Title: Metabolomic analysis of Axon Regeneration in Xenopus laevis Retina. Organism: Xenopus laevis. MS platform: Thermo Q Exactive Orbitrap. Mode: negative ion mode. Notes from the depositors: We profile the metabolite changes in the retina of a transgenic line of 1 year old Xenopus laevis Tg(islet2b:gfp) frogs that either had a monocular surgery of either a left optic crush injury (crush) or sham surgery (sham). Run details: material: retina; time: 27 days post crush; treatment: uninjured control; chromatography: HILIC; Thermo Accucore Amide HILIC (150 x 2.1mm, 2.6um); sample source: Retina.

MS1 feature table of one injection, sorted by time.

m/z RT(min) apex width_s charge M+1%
182.8961 1.11 1.3e4 10 - -
195.8058 1.11 8.7e3 13 - -
159.8779 1.11 8.1e3 20 - -
187.8604 1.13 2.1e5 6 1 3
190.9279 1.13 7.6e4 6 - -
180.8989 1.13 3.5e4 4 - -
185.8651 1.13 1.4e4 7 - -
238.8581 1.13 1.2e4 10 - -
126.8800 1.13 1.1e4 12 - -
159.8686 1.13 9.5e3 5 - -
165.0003 1.21 6.4e4 7 - -
134.8638 1.23 2.8e5 4 - -
80.9736 1.23 2.0e5 3 - -
190.9279 1.23 5.2e4 4 - -
186.0013 1.23 4.7e4 8 - -
128.9585 1.23 2.9e4 3 - -
129.9747 1.23 2.8e4 4 - -
180.8990 1.23 2.6e4 3 - -
248.9604 1.23 2.2e4 4 - -
102.9556 1.23 1.8e4 4 - -
82.9528 1.23 1.7e4 4 - -
316.9480 1.23 9.6e3 4 - -
216.8766 1.27 6.5e4 4 - -
165.0004 1.28 1.5e5 4 - -
80.9736 1.28 6.1e4 4 - -
114.0162 1.28 1.7e4 6 - -
197.8014 1.28 1.2e4 15 - -
107.9927 1.30 8.2e4 3 - -
196.8108 1.30 6.7e4 4 - -
146.9650 1.30 4.0e4 4 - -
220.8139 1.30 2.8e4 7 - -
212.8842 1.30 2.4e4 12 - -
157.8716 1.30 2.2e4 10 - -
144.9908 1.30 1.9e4 5 - -
275.8242 1.30 1.2e4 8 - -
197.8892 1.30 1.0e4 10 - -
273.8273 1.30 9.9e3 9 - -
107.9927 1.34 8.6e4 6 - -
82.9706 1.34 6.2e4 4 - -
162.9815 1.34 5.1e4 30 - -
226.9782 1.34 3.0e4 8 - -
194.9881 1.34 2.5e4 7 1 8
297.1531 1.34 1.2e4 12 1 20
312.9730 1.34 9.2e3 18 - -
80.9736 1.35 1.7e5 10 - -
212.9788 1.35 1.4e5 17 - -
198.8079 1.35 9.0e4 9 - -
421.2270 1.35 8.7e4 12 1 23
68.9944 1.35 8.0e4 12 - -
186.1030 1.35 5.0e4 7 - -
164.0040 1.35 4.0e4 9 - -
344.9792 1.35 2.7e4 23 - -
325.1845 1.35 2.4e4 10 1 21
594.3224 1.35 2.1e4 10 1 23
311.1688 1.35 2.0e4 10 1 23
298.9431 1.35 1.7e4 24 - -
258.9848 1.35 1.4e4 24 - -
172.0903 1.35 1.1e4 3 - -
156.0557 1.35 1.1e4 5 - -
498.2800 1.35 1.0e4 9 - -
265.1481 1.35 9.7e3 13 - -
339.2001 1.35 8.1e3 13 - -
294.9823 1.37 1.6e4 25 - -
129.9747 1.41 2.5e4 4 - -
160.8384 1.42 9.1e3 15 - -
222.8295 1.44 2.6e5 10 1 2
243.8993 1.44 2.1e5 6 - -
165.0004 1.44 2.1e5 12 1 5
240.9020 1.44 1.0e5 9 - -
107.9927 1.44 9.7e4 4 - -
226.8237 1.44 9.4e4 10 - -
186.1031 1.44 8.7e4 7 - -
155.8733 1.44 7.8e4 12 - -
245.8948 1.44 7.5e4 5 1 4
164.8352 1.44 7.1e4 15 - -
209.8334 1.44 6.3e4 5 - -
164.0040 1.44 5.3e4 6 - -
191.8546 1.44 5.1e4 10 - -
328.1281 1.44 5.1e4 14 1 19
386.0749 1.44 4.8e4 6 1 13
300.0967 1.44 4.0e4 14 1 14
180.9724 1.44 3.4e4 5 - -
138.8592 1.44 3.4e4 8 - -
249.8488 1.44 3.1e4 14 - -
218.8168 1.44 3.0e4 17 - -
314.1125 1.44 2.8e4 23 - -
157.8715 1.44 2.6e4 5 - -
241.7578 1.44 2.6e4 17 - -
172.0911 1.44 2.6e4 9 - -
175.9805 1.44 2.5e4 10 - -
138.0046 1.44 2.3e4 18 - -
119.9459 1.44 2.2e4 5 - -
220.8342 1.44 2.0e4 6 - -
287.0781 1.44 2.0e4 13 1 14
156.0558 1.44 1.9e4 5 - -
157.8702 1.44 1.8e4 4 - -
275.8243 1.44 1.7e4 5 - -
224.8033 1.44 1.7e4 32 - -
128.9585 1.44 1.6e4 5 - -
158.8458 1.44 1.5e4 10 - -
273.8274 1.44 1.4e4 8 - -
215.1379 1.44 1.4e4 9 - -
316.9480 1.44 1.3e4 5 - -
179.8413 1.44 1.3e4 10 - -
418.0812 1.44 1.2e4 16 - -
281.1258 1.44 1.2e4 4 - -
161.8749 1.44 1.1e4 5 - -
235.0768 1.44 1.0e4 7 - -
201.1222 1.44 9.6e3 9 - -
143.8642 1.44 8.9e3 4 - -
199.7996 1.48 2.2e4 9 - -
199.7985 1.48 1.1e4 15 - -
211.9463 1.48 9.6e3 14 - -
68.9944 1.51 4.8e4 5 - -
162.8382 1.53 2.6e5 13 - -
205.8393 1.53 2.1e5 9 1 3
114.0163 1.53 7.3e4 10 - -
113.9878 1.53 6.0e4 5 - -
213.8828 1.53 5.8e4 9 - -
180.9725 1.53 3.3e4 3 - -
137.0082 1.53 3.1e4 3 - -
186.8971 1.53 2.4e4 18 - -
105.9592 1.53 2.1e4 20 - -
231.9434 1.53 2.1e4 16 - -
172.0832 1.53 1.9e4 24 - -
159.8860 1.53 1.5e4 9 - -
161.8491 1.53 1.4e4 4 - -
203.8441 1.53 1.4e4 10 - -
163.8462 1.53 1.2e4 4 - -
259.0011 1.53 8.3e3 24 - -
145.9489 1.53 8.1e3 16 - -
107.9927 1.55 2.3e5 3 - -
80.9736 1.56 1.8e5 5 1 1
136.8610 1.58 7.9e4 10 - -
186.1031 1.58 7.9e4 5 1 12
68.9944 1.58 5.9e4 7 - -
197.8024 1.58 4.9e4 8 - -
138.8592 1.58 4.4e4 10 - -
195.8156 1.58 3.8e4 12 - -
195.8058 1.58 3.3e4 18 - -
178.8148 1.58 2.3e4 8 - -
183.0366 1.58 2.0e4 8 - -
141.8671 1.58 1.8e4 21 - -
239.7602 1.58 1.8e4 22 - -
186.8636 1.58 1.8e4 9 - -
156.0559 1.58 1.8e4 5 - -
177.8441 1.58 1.6e4 18 - -
408.1794 1.58 1.5e4 9 - -
260.1406 1.58 1.4e4 20 - -
118.0036 1.58 1.4e4 24 - -
162.8356 1.58 1.4e4 10 - -
195.8170 1.58 1.3e4 12 - -
228.9939 1.58 1.2e4 17 - -
235.0772 1.58 1.1e4 10 - -
153.8678 1.58 1.0e4 15 - -
157.8623 1.58 9.3e3 16 - -
126.9348 1.58 8.1e3 9 - -
107.9927 1.60 1.3e5 4 1 1
139.0010 1.60 1.1e5 22 - -
214.1346 1.60 8.1e4 8 - -
129.9748 1.60 6.8e4 8 - -
200.1188 1.60 6.5e4 9 - -
277.1308 1.60 5.3e4 9 1 16
249.0994 1.60 4.5e4 17 1 11
173.0844 1.60 4.4e4 8 1 11
93.0067 1.60 2.8e4 8 - -
391.1893 1.60 2.5e4 16 1 21
159.8686 1.60 1.7e4 8 - -
232.1091 1.60 1.5e4 7 - -
110.9746 1.60 1.5e4 9 - -
248.9219 1.60 1.2e4 15 - -
246.1249 1.60 1.2e4 8 - -
345.1836 1.60 1.1e4 7 - -
231.0709 1.60 1.1e4 6 - -
182.9879 1.60 8.9e3 6 - -
162.8382 1.62 2.8e5 4 - -
208.0643 1.62 2.6e5 10 1 12
136.8621 1.62 2.5e5 10 - -
165.0005 1.62 2.2e5 4 - -
257.8194 1.62 1.4e5 9 - -
255.8222 1.62 1.3e5 9 - -
124.9830 1.62 1.3e5 8 - -
155.8733 1.62 1.3e5 9 - -
200.8050 1.62 8.7e4 22 - -
164.8353 1.62 7.9e4 10 - -
209.9487 1.62 7.7e4 8 1 12
148.0065 1.62 6.7e4 8 - -
164.0041 1.62 5.7e4 9 - -
191.8546 1.62 5.1e4 9 - -
259.8165 1.62 5.1e4 9 - -
180.9725 1.62 4.5e4 9 - -
191.0000 1.62 4.3e4 22 - -
263.1152 1.62 4.2e4 16 1 14
157.8716 1.62 3.8e4 14 - -
167.8360 1.62 3.5e4 6 - -
135.9700 1.62 3.5e4 7 - -
119.9460 1.62 3.3e4 9 - -
185.8651 1.62 3.2e4 10 - -
169.8329 1.62 3.1e4 5 - -
138.0046 1.62 2.6e4 5 - -
